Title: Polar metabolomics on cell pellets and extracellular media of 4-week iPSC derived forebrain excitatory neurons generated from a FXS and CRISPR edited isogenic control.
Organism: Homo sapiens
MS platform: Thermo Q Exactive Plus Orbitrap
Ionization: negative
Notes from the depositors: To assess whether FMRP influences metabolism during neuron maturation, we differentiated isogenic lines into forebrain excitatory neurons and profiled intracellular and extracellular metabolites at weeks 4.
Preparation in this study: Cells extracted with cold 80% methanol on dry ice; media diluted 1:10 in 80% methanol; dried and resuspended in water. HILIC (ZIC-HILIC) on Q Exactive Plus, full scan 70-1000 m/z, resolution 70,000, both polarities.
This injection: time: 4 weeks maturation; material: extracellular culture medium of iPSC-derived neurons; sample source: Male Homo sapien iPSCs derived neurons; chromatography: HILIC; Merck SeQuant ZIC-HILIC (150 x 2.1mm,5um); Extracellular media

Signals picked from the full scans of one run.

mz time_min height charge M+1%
121.040 14.42 1.2e6 - -
107.024 14.42 1.2e6 - -
175.062 14.42 1.1e6 - -
150.066 14.42 1.1e6 - -
124.050 14.42 9.9e5 - -
123.055 14.42 9.5e5 - -
186.078 14.42 9.5e5 - -
90.008 14.42 9.5e5 - -
108.019 14.42 9.5e5 - -
147.067 14.42 9.5e5 - -
81.044 14.42 9.1e5 - -
162.066 14.42 8.9e5 - -
189.077 14.42 8.8e5 - -
95.024 14.42 8.6e5 - -
106.040 14.57 1.0e7 - -
94.979 14.57 4.6e6 - -
114.055 14.57 1.6e6 - -
131.035 14.57 1.5e6 - -
136.051 14.57 1.0e6 - -
121.040 14.57 9.8e5 1 6
83.024 14.81 4.1e6 - -
90.008 14.81 1.2e6 - -
186.078 14.81 1.2e6 - -
137.035 14.81 1.0e6 - -
125.035 14.81 9.5e5 - -
173.046 14.81 9.5e5 - -
119.024 14.81 9.1e5 - -
202.073 14.81 8.5e5 1 11
106.040 14.83 1.7e7 1 5
107.035 14.83 8.5e6 1 5
109.039 14.83 5.8e6 - -
132.056 14.83 4.7e6 1 8
145.051 14.83 4.1e6 1 8
91.029 14.83 2.9e6 1 6
122.035 14.83 2.9e6 1 6
148.051 14.83 2.8e6 1 6
131.035 14.83 2.5e6 1 7
136.051 14.83 2.3e6 1 6
134.035 14.83 2.3e6 1 8
163.062 14.83 2.0e6 1 8
118.040 14.83 1.9e6 1 8
92.024 14.83 1.9e6 - -
120.056 14.83 1.8e6 1 7
130.040 14.83 1.8e6 1 8
121.051 14.83 1.8e6 1 5
157.051 14.83 1.7e6 1 9
159.067 14.83 1.7e6 1 7
171.067 14.83 1.7e6 1 11
105.045 14.83 1.6e6 1 9
133.051 14.83 1.6e6 1 7
150.066 14.83 1.5e6 - -
107.024 14.83 1.4e6 - -
175.062 14.83 1.4e6 1 9
108.019 14.83 1.3e6 - -
123.055 14.83 1.2e6 - -
93.008 14.83 1.2e6 - -
189.077 14.83 1.2e6 1 10
81.044 14.83 1.1e6 - -
124.050 14.83 1.1e6 - -
162.066 14.83 1.1e6 1 7
95.024 14.83 1.1e6 - -
110.035 14.83 1.1e6 - -
147.067 14.83 1.0e6 1 9
187.062 14.83 1.0e6 - -
149.046 14.83 1.0e6 - -
172.062 14.83 8.8e5 1 8
94.979 14.95 4.3e6 - -
136.051 15.12 2.0e6 - -
91.029 15.27 2.3e6 - -
136.051 15.39 1.2e6 - -
94.979 15.46 4.3e6 - -
106.040 15.51 1.9e7 1 6
107.035 15.53 9.9e6 1 5
109.039 15.53 6.8e6 1 6
132.056 15.53 4.9e6 1 8
145.051 15.53 4.7e6 1 8
83.024 15.53 4.5e6 1 4
122.035 15.53 3.8e6 1 6
131.035 15.53 3.5e6 1 5
148.051 15.53 3.3e6 1 8
91.029 15.53 3.3e6 1 5
134.035 15.53 2.6e6 1 8
136.051 15.53 2.6e6 1 7
163.062 15.53 2.3e6 1 8
118.040 15.53 2.3e6 1 7
92.024 15.53 2.2e6 - -
157.051 15.53 2.1e6 1 10
120.056 15.53 2.0e6 1 8
121.051 15.53 2.0e6 1 6
130.040 15.53 1.9e6 1 6
105.045 15.53 1.9e6 1 8
133.051 15.53 1.9e6 1 9
82.028 15.53 1.8e6 - -
159.067 15.53 1.8e6 1 10
171.067 15.53 1.7e6 1 11
175.062 15.53 1.7e6 1 10
107.024 15.53 1.7e6 - -
121.040 15.53 1.7e6 - -
90.008 15.53 1.7e6 - -
93.008 15.53 1.6e6 - -
150.066 15.53 1.5e6 1 9
108.019 15.53 1.5e6 - -
124.050 15.53 1.4e6 - -
189.077 15.53 1.3e6 1 8
187.062 15.53 1.3e6 - -
98.023 15.53 1.3e6 - -
147.067 15.53 1.3e6 - -
162.066 15.53 1.3e6 - -
95.024 15.53 1.3e6 - -
81.044 15.53 1.2e6 - -
123.055 15.53 1.2e6 - -
186.078 15.53 1.2e6 - -
160.051 15.53 1.2e6 1 6
125.034 15.53 1.1e6 - -
110.035 15.53 1.1e6 - -
149.046 15.53 1.1e6 - -
173.046 15.53 1.1e6 - -
161.046 15.53 1.1e6 - -
119.024 15.53 1.1e6 - -
202.073 15.53 1.1e6 - -
146.035 15.53 1.0e6 - -
137.035 15.53 1.0e6 - -
99.019 15.53 9.9e5 - -
172.062 15.53 9.5e5 - -
82.040 15.53 9.4e5 - -
177.077 15.53 9.0e5 - -
106.040 15.63 1.5e7 - -
122.035 15.90 1.3e6 1 5
94.979 16.02 3.8e6 - -
94.979 16.16 3.9e6 - -
194.905 16.31 2.5e6 - -
